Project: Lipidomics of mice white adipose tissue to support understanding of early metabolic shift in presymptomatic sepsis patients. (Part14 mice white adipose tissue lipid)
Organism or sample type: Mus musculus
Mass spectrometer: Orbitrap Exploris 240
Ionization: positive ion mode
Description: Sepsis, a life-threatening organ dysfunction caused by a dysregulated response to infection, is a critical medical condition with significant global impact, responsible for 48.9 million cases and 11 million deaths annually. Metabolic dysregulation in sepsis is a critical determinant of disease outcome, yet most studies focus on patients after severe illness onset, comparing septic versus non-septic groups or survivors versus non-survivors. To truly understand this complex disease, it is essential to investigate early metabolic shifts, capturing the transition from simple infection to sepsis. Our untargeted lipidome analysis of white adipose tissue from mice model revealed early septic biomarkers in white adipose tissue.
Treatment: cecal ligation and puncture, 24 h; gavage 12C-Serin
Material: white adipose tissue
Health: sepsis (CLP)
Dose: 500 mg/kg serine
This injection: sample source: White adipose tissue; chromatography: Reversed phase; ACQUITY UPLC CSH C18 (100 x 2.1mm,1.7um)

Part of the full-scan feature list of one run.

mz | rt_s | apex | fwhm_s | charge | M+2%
966.810 | 883 | 2.4e5 | 4 | - | -
904.756 | 884 | 5.6e5 | 8 | 1 | 23
1358.313 | 886 | 6.9e5 | 22 | - | -
966.263 | 886 | 3.8e5 | 3 | - | -
1200.410 | 886 | 2.8e5 | 3 | 1 | 92
996.309 | 886 | 2.3e5 | 3 | 1 | 90
967.264 | 886 | 3.8e5 | 3 | 1 | 58
883.680 | 886 | 3.1e5 | 8 | 1 | -
536.577 | 886 | 2.4e5 | 4 | - | -
1064.427 | 886 | 2.4e5 | 3 | 1 | 78
862.749 | 887 | 1.0e6 | 7 | 1 | -
867.705 | 887 | 7.9e5 | 8 | 1 | -
786.660 | 887 | 4.5e5 | 4 | 1 | -
846.293 | 887 | 2.7e5 | 4 | 1 | 73
958.804 | 887 | 2.5e5 | 4 | 1 | -
791.619 | 887 | 2.2e5 | 5 | 1 | -
930.771 | 888 | 8.5e5 | 6 | 1 | -
670.634 | 888 | 6.1e5 | 3 | 1 | -
935.728 | 888 | 5.8e5 | 5 | 1 | -
986.838 | 888 | 3.6e5 | 5 | 1 | -
698.666 | 888 | 3.6e5 | 3 | - | -
1472.335 | 888 | 3.6e5 | 8 | 1 | -
951.705 | 888 | 3.2e5 | 5 | 1 | 26
972.821 | 888 | 2.3e5 | 5 | 1 | -
663.533 | 888 | 2.6e6 | 4 | 1 | 13
1272.128 | 888 | 1.9e6 | 3 | 1 | 38
607.566 | 888 | 1.4e6 | 4 | 1 | 11
684.651 | 888 | 8.8e5 | 4 | 1 | -
696.614 | 888 | 7.0e5 | 3 | 1 | 21
341.305 | 888 | 5.1e5 | 4 | - | -
715.546 | 888 | 3.8e5 | 4 | 1 | 41
752.676 | 888 | 3.5e5 | 4 | 1 | -
701.569 | 888 | 2.8e5 | 4 | 1 | -
625.577 | 888 | 2.6e5 | 4 | - | -
1309.382 | 888 | 2.4e5 | 3 | 1 | -
705.517 | 888 | 2.1e5 | 4 | - | -
944.828 | 889 | 7.5e5 | 8 | 1 | -
909.698 | 890 | 5.6e5 | 12 | 1 | -
970.844 | 890 | 4.5e5 | 7 | 1 | -
778.692 | 890 | 2.3e5 | 5 | 1 | -
727.585 | 890 | 2.3e5 | 5 | 1 | -
893.720 | 890 | 1.5e6 | 9 | 1 | -
722.629 | 890 | 5.1e5 | 5 | 1 | -
956.830 | 890 | 3.6e5 | 7 | 1 | -
936.715 | 890 | 3.5e5 | 7 | - | -
1208.292 | 891 | 2.0e6 | 5 | - | -
888.765 | 891 | 1.9e6 | 11 | 1 | -
914.782 | 891 | 1.6e6 | 11 | 1 | -
919.736 | 891 | 1.1e6 | 11 | 1 | -
1369.184 | 891 | 7.1e5 | 3 | 1 | 78
853.728 | 891 | 3.2e5 | 7 | 1 | -
1212.291 | 891 | 2.7e5 | 4 | - | -
1159.183 | 891 | 2.5e5 | 4 | - | -
1424.250 | 891 | 2.2e5 | 4 | - | -
1304.425 | 892 | 1.4e6 | 3 | 1 | 88
1290.419 | 892 | 9.1e5 | 4 | 1 | -
1303.420 | 892 | 6.3e5 | 4 | - | -
1368.184 | 892 | 5.1e5 | 4 | - | -
1263.588 | 892 | 4.3e5 | 3 | 1 | -
1263.199 | 892 | 3.8e5 | 3 | 1 | -
1425.247 | 892 | 3.6e5 | 4 | 1 | 105
1289.406 | 892 | 2.9e5 | 3 | - | -
908.791 | 892 | 2.8e5 | 5 | 1 | -
1187.309 | 892 | 2.1e5 | 3 | - | -
1428.350 | 892 | 2.0e5 | 3 | 1 | -
1458.231 | 892 | 1.3e6 | 10 | 1 | -
1250.235 | 892 | 3.6e5 | 3 | 1 | 58
638.692 | 892 | 3.3e5 | 4 | 1 | -
1160.185 | 892 | 3.1e5 | 3 | 1 | -
1328.319 | 892 | 2.8e5 | 5 | - | -
880.750 | 892 | 2.0e5 | 15 | - | -
1249.234 | 892 | 2.0e5 | 4 | - | -
565.603 | 893 | 3.2e5 | 5 | 1 | -
812.676 | 893 | 2.3e5 | 3 | - | -
1335.395 | 894 | 4.8e5 | 4 | - | -
980.278 | 894 | 1.9e6 | 4 | 1 | 83
1278.332 | 894 | 9.6e5 | 4 | 1 | -
1414.372 | 894 | 3.3e5 | 15 | - | -
1334.395 | 894 | 3.2e5 | 3 | - | -
1037.342 | 894 | 2.6e5 | 3 | 1 | -
1036.340 | 894 | 2.2e5 | 3 | - | -
684.614 | 895 | 4.9e5 | 13 | - | -
689.570 | 895 | 2.4e5 | 9 | - | -
916.796 | 896 | 1.8e6 | 5 | 1 | -
650.645 | 896 | 1.4e6 | 4 | 1 | 10
672.627 | 896 | 8.9e5 | 4 | 1 | -
921.750 | 896 | 8.1e5 | 5 | 1 | 20
937.723 | 896 | 4.1e5 | 5 | 1 | -
632.634 | 896 | 3.8e5 | 5 | 1 | -
964.338 | 896 | 1.2e6 | 3 | 1 | 83
723.734 | 896 | 4.3e5 | 3 | 1 | -
972.858 | 896 | 3.8e5 | 4 | - | -
958.844 | 896 | 3.0e5 | 3 | 1 | -
838.749 | 896 | 2.3e5 | 5 | 1 | -
634.649 | 896 | 2.0e5 | 5 | - | -
1308.216 | 898 | 1.7e6 | 4 | 1 | -
738.550 | 898 | 1.1e6 | 24 | 1 | 22
1364.279 | 898 | 6.8e5 | 4 | 1 | -
758.670 | 898 | 2.9e6 | 7 | 1 | 13
732.617 | 898 | 1.1e6 | 6 | 1 | 13
800.716 | 898 | 6.2e5 | 8 | 1 | 17
786.701 | 898 | 5.2e5 | 6 | 1 | -
753.545 | 898 | 4.3e5 | 7 | 1 | 25
757.648 | 898 | 3.9e5 | 6 | - | -
1146.326 | 899 | 5.6e5 | 5 | 1 | 93
685.617 | 899 | 2.7e5 | 12 | - | -
740.676 | 899 | 2.5e5 | 10 | 1 | -
864.765 | 900 | 9.3e5 | 7 | 1 | -
1399.266 | 900 | 8.5e5 | 16 | 1 | 97
869.720 | 900 | 6.7e5 | 7 | 1 | -
1398.266 | 900 | 6.0e5 | 16 | - | -
920.826 | 900 | 3.7e5 | 6 | 1 | -
885.693 | 900 | 2.4e5 | 7 | 1 | -
906.815 | 900 | 2.2e5 | 5 | 1 | -
1218.366 | 900 | 2.3e6 | 3 | 1 | -
710.630 | 900 | 1.4e6 | 4 | 1 | 15
766.692 | 900 | 5.9e5 | 5 | 1 | -
715.585 | 900 | 5.6e5 | 5 | 1 | -
1275.430 | 900 | 3.0e5 | 3 | 1 | 82
731.562 | 900 | 2.5e5 | 4 | - | -
890.781 | 901 | 1.9e6 | 5 | 1 | -
895.736 | 901 | 1.5e6 | 5 | 1 | -
946.843 | 901 | 6.9e5 | 5 | 1 | 18
911.711 | 901 | 5.1e5 | 5 | 1 | -
886.750 | 901 | 4.7e5 | 5 | 1 | -
942.812 | 901 | 4.5e5 | 21 | 1 | -
932.830 | 901 | 3.9e5 | 5 | 1 | -
752.677 | 901 | 2.9e5 | 5 | 1 | -
891.704 | 901 | 2.9e5 | 6 | 1 | -
1447.401 | 901 | 2.8e5 | 5 | - | -
1454.329 | 901 | 2.4e5 | 16 | 1 | -
736.645 | 902 | 1.7e6 | 5 | 1 | 24
792.708 | 902 | 7.3e5 | 5 | 1 | 16
741.600 | 902 | 7.1e5 | 5 | 1 | -
912.767 | 902 | 5.1e5 | 5 | 1 | -
968.828 | 902 | 4.6e5 | 4 | 1 | -
922.755 | 902 | 4.6e5 | 6 | - | -
757.577 | 902 | 3.7e5 | 5 | 1 | -
778.693 | 902 | 3.6e5 | 5 | 1 | -
973.863 | 902 | 2.2e5 | 5 | - | -
933.696 | 902 | 2.0e5 | 5 | - | -
917.721 | 903 | 3.6e5 | 4 | 1 | -
762.661 | 903 | 1.2e6 | 6 | 1 | -
767.617 | 903 | 6.4e5 | 5 | 1 | -
818.723 | 903 | 4.3e5 | 5 | 1 | -
783.591 | 903 | 3.4e5 | 7 | 1 | -
804.707 | 903 | 2.7e5 | 4 | 1 | -
954.264 | 904 | 4.5e5 | 4 | 2 | -
620.707 | 904 | 3.5e5 | 4 | 1 | -
906.772 | 904 | 3.0e5 | 5 | 1 | -
1138.443 | 904 | 2.5e5 | 3 | 1 | 101
890.724 | 905 | 2.3e5 | 3 | 1 | -
1040.283 | 905 | 2.2e5 | 3 | 1 | 102
1338.321 | 905 | 6.4e5 | 5 | 1 | -
1378.443 | 905 | 6.2e5 | 4 | 1 | -
1364.436 | 905 | 5.6e5 | 3 | 1 | -
1359.323 | 905 | 3.2e5 | 5 | - | -
932.787 | 905 | 2.8e5 | 6 | 1 | -
1377.440 | 905 | 2.6e5 | 4 | - | -
1337.202 | 905 | 2.5e5 | 3 | 1 | -
1298.348 | 905 | 2.2e5 | 11 | - | -
788.677 | 907 | 2.2e6 | 5 | 1 | 20
793.632 | 907 | 8.9e5 | 5 | 1 | 18
812.653 | 907 | 4.1e5 | 3 | 1 | -
817.610 | 907 | 3.3e5 | 4 | - | -
920.312 | 907 | 2.2e5 | 4 | 1 | 65
809.605 | 907 | 5.8e5 | 5 | 1 | 32
844.741 | 907 | 5.4e5 | 5 | 1 | 25
830.725 | 907 | 3.6e5 | 5 | 1 | -
817.710 | 907 | 2.1e5 | 6 | - | -
1352.346 | 908 | 4.8e5 | 3 | 1 | -
1248.249 | 908 | 4.1e5 | 7 | 1 | -
1251.248 | 908 | 3.8e5 | 7 | - | -
1341.302 | 908 | 2.5e5 | 16 | 1 | -
1297.351 | 908 | 2.1e5 | 12 | - | -
937.726 | 908 | 2.0e5 | 9 | - | -
1409.416 | 909 | 2.3e5 | 3 | - | -
947.846 | 909 | 3.2e5 | 9 | - | -
932.831 | 909 | 2.2e5 | 8 | - | -
1252.248 | 910 | 2.7e5 | 7 | 1 | -
814.692 | 911 | 1.7e6 | 5 | 1 | 20
1055.298 | 911 | 1.3e6 | 3 | 1 | 57
1054.297 | 911 | 1.2e6 | 3 | - | -
819.648 | 911 | 7.9e5 | 5 | 1 | 18
856.741 | 911 | 3.9e5 | 7 | 1 | -
1110.360 | 911 | 2.1e5 | 3 | 1 | 99
835.621 | 912 | 6.0e5 | 6 | 1 | 24
870.758 | 912 | 5.7e5 | 5 | 1 | 25
1440.991 | 912 | 2.9e5 | 5 | 1 | 46
1039.357 | 913 | 6.2e5 | 3 | 1 | 56
1038.356 | 913 | 5.7e5 | 3 | - | -
990.774 | 913 | 4.4e5 | 4 | 2 | -
948.856 | 913 | 2.8e5 | 6 | - | -
990.274 | 913 | 2.2e5 | 3 | - | -
974.873 | 913 | 2.1e5 | 5 | 1 | -
934.842 | 913 | 2.0e5 | 6 | 1 | -
1292.385 | 914 | 1.2e6 | 4 | 1 | -
918.810 | 914 | 7.4e5 | 14 | 1 | -
861.637 | 914 | 5.4e5 | 8 | 1 | -
896.774 | 914 | 4.3e5 | 12 | - | -
